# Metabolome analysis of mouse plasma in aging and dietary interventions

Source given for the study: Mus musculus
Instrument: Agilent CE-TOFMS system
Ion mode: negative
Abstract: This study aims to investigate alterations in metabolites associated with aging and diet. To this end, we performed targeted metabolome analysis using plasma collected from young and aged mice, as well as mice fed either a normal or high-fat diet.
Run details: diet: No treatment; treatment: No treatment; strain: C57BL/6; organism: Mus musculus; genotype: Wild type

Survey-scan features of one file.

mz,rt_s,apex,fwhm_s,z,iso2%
120.638,472,3.1e3,5,-,-
106.024,472,1.8e3,39,-,-
73.030,472,1.7e3,170,-,-
121.624,472,1.5e3,5,-,-
94.016,473,4.4e3,70,-,-
120.357,473,4.4e3,5,-,-
60.794,473,2.9e3,3,-,-
124.035,474,2.2e3,17,-,-
121.316,474,1.8e3,5,-,-
98.968,474,4.4e3,24,-,-
118.571,474,1.7e3,3,-,-
77.023,474,1.6e3,16,-,-
58.829,475,4.1e3,6,-,-
120.836,475,2.6e3,5,-,-
120.984,475,2.3e3,5,-,-
194.988,476,2.0e3,10,-,-
61.856,476,1.5e3,10,-,-
92.570,477,1.7e3,7,-,-
91.038,478,1.8e3,5,-,-
60.283,479,5.5e3,12,-,-
60.627,479,3.4e3,7,-,-
120.753,479,2.7e3,6,-,-
61.837,479,1.4e3,7,-,-
58.856,480,4.1e3,5,-,-
61.089,480,2.9e3,9,-,-
61.112,480,2.5e3,5,-,-
61.167,480,2.3e3,5,-,-
121.649,480,1.5e3,5,-,-
92.162,480,5.7e3,7,-,-
92.195,480,4.6e3,3,-,-
118.413,480,1.8e3,4,-,-
61.554,480,1.7e3,5,-,-
92.229,481,4.1e3,5,-,-
92.564,481,1.9e3,5,-,-
655.992,481,1.5e3,34,-,-
60.545,482,3.6e3,5,-,-
60.491,483,4.0e3,7,-,-
72.994,483,1.9e3,37,-,-
61.819,483,1.3e3,6,-,-
121.201,484,2.3e3,5,-,-
120.357,484,4.3e3,5,-,-
122.036,484,2.4e3,7,-,-
121.252,484,2.0e3,4,-,-
121.278,484,1.9e3,5,-,-
121.694,484,1.4e3,4,-,-
118.970,485,1.7e3,7,-,-
92.593,485,1.6e3,7,-,-
65.999,485,1.4e3,12,-,-
58.865,486,4.1e3,5,-,-
120.510,486,3.6e3,5,-,-
61.417,486,2.0e3,10,-,-
62.028,486,2.2e3,5,-,-
118.527,486,1.7e3,5,-,-
98.971,487,4.4e3,12,-,-
92.257,487,3.7e3,13,-,-
118.577,487,1.7e3,4,-,-
61.627,487,1.5e3,7,-,-
58.941,488,4.5e3,9,-,-
58.971,488,4.3e3,7,-,-
120.459,488,3.7e3,7,-,-
118.028,488,1.7e3,7,-,-
60.166,489,6.6e3,8,-,-
58.499,489,2.1e3,5,-,-
73.028,489,1.3e3,5,-,-
61.773,490,1.4e3,10,-,-
60.663,490,3.3e3,6,-,-
69.967,490,2.6e3,30,-,-
75.980,490,2.4e3,178,-,-
121.399,490,1.9e3,6,-,-
118.375,490,1.8e3,11,-,-
194.988,490,1.7e3,12,-,-
121.701,492,1.5e3,5,-,-
61.573,492,1.6e3,5,-,-
61.792,492,1.4e3,8,-,-
60.373,493,4.6e3,6,-,-
91.039,494,3.2e3,3,-,-
60.640,494,3.2e3,5,-,-
77.023,494,2.3e3,9,-,-
118.964,494,1.6e3,7,-,-
60.704,494,3.0e3,5,-,-
121.573,495,1.6e3,6,-,-
121.406,496,1.9e3,4,-,-
120.172,496,6.6e3,13,-,-
120.689,496,2.9e3,5,-,-
655.992,496,1.5e3,27,-,-
120.740,497,2.8e3,5,-,-
60.872,497,2.5e3,6,-,-
121.149,498,2.4e3,6,-,-
61.208,498,2.2e3,3,-,-
118.805,498,1.5e3,5,-,-
92.224,499,4.0e3,9,-,-
118.494,499,1.7e3,6,-,-
117.984,499,1.6e3,5,-,-
61.677,499,1.5e3,5,-,-
60.931,500,2.5e3,5,-,-
194.983,500,1.6e3,5,-,-
121.662,500,1.5e3,5,-,-
61.426,501,1.8e3,5,-,-
60.166,502,6.7e3,10,-,-
118.160,502,1.8e3,8,-,-
118.958,502,1.5e3,5,-,-
92.537,503,1.7e3,7,-,-
118.678,504,1.7e3,5,-,-
92.587,504,1.7e3,6,-,-
120.242,504,5.3e3,7,-,-
121.765,505,1.4e3,6,-,-
59.945,506,7.2e3,9,-,-
92.431,506,2.4e3,8,-,-
120.172,506,6.5e3,4,-,-
60.554,506,3.5e3,8,-,-
120.638,506,3.1e3,4,-,-
61.244,506,2.1e3,6,-,-
92.492,506,1.9e3,5,-,-
121.496,506,1.6e3,4,-,-
60.184,507,6.5e3,11,-,-
60.726,507,3.0e3,6,-,-
58.490,507,2.0e3,4,-,-
92.615,507,1.5e3,6,-,-
58.847,509,3.9e3,5,-,-
61.180,509,2.2e3,5,-,-
120.306,510,4.5e3,8,-,-
118.805,510,1.4e3,5,-,-
60.509,510,3.8e3,7,-,-
128.998,511,2.3e3,33,-,-
118.869,512,1.5e3,3,-,-
65.997,512,1.4e3,5,-,-
194.988,512,1.8e3,13,-,-
118.412,512,1.7e3,5,-,-
121.425,512,1.7e3,8,-,-
118.660,514,1.6e3,5,-,-
121.919,514,1.3e3,8,-,-
60.256,514,5.6e3,6,-,-
80.976,515,2.9e3,78,-,-
60.953,515,2.4e3,12,-,-
62.028,515,2.3e3,7,-,-
72.993,515,1.9e3,17,-,-
121.342,517,1.8e3,6,-,-
118.046,517,1.6e3,5,-,-
73.030,517,1.4e3,86,-,-
121.790,517,1.4e3,7,-,-
61.591,518,1.6e3,6,-,-
122.037,519,2.4e3,3,-,-
69.966,520,5.7e3,26,-,-
82.973,520,1.6e3,15,-,-
123.988,521,6.7e3,2,-,-
62.259,521,1.7e3,7,-,-
118.071,521,1.7e3,6,-,-
118.970,521,1.7e3,7,-,-
60.392,522,4.4e3,5,-,-
60.726,522,3.2e3,4,-,-
121.220,522,2.2e3,6,-,-
106.021,522,1.7e3,21,-,-
60.464,522,4.1e3,9,-,-
60.206,523,6.6e3,9,-,-
120.689,523,3.2e3,6,-,-
124.035,523,2.3e3,57,-,-
58.758,524,4.3e3,8,-,-
152.059,524,2.1e3,10,-,-
60.184,524,6.6e3,15,-,-
120.791,524,2.8e3,7,-,-
118.932,526,1.7e3,7,-,-
208.945,526,1.6e3,5,-,-
118.755,527,1.6e3,7,-,-
79.959,528,2.0e3,4,-,-
110.976,528,5.1e3,7,-,-
58.505,528,2.1e3,7,-,-
121.739,529,1.4e3,9,-,-
124.955,530,3.5e3,7,-,-
122.036,530,2.6e3,7,-,-
121.784,530,1.6e3,7,-,-
206.931,530,1.4e3,5,-,-
196.925,530,6.0e3,5,-,-
120.855,530,2.6e3,15,-,-
79.956,530,2.5e3,3,-,-
195.929,531,1.4e3,5,-,-
120.172,532,7.1e3,9,-,-
120.612,532,3.7e3,6,-,-
61.089,533,3.1e3,7,-,-
118.349,533,2.0e3,3,-,-
121.681,533,1.5e3,5,-,-
92.313,534,3.4e3,22,-,-
62.031,534,2.5e3,6,-,-
134.044,534,2.6e3,54,-,-
118.850,534,1.6e3,5,-,-
92.229,535,4.1e3,6,-,-
121.855,535,1.5e3,11,-,-
92.224,536,4.1e3,9,-,-
92.525,536,1.9e3,11,-,-
152.063,536,1.9e3,104,-,-
118.191,536,1.8e3,5,-,-
92.716,536,1.5e3,4,-,-
120.843,536,2.6e3,5,-,-
118.767,536,1.7e3,7,-,-
94.991,537,3.0e3,16,-,-
118.008,537,1.8e3,7,-,-
60.184,538,7.1e3,19,-,-
60.166,538,7.0e3,31,-,-
118.135,538,2.0e3,5,-,-
121.380,538,2.0e3,10,-,-
121.572,538,1.6e3,6,-,-
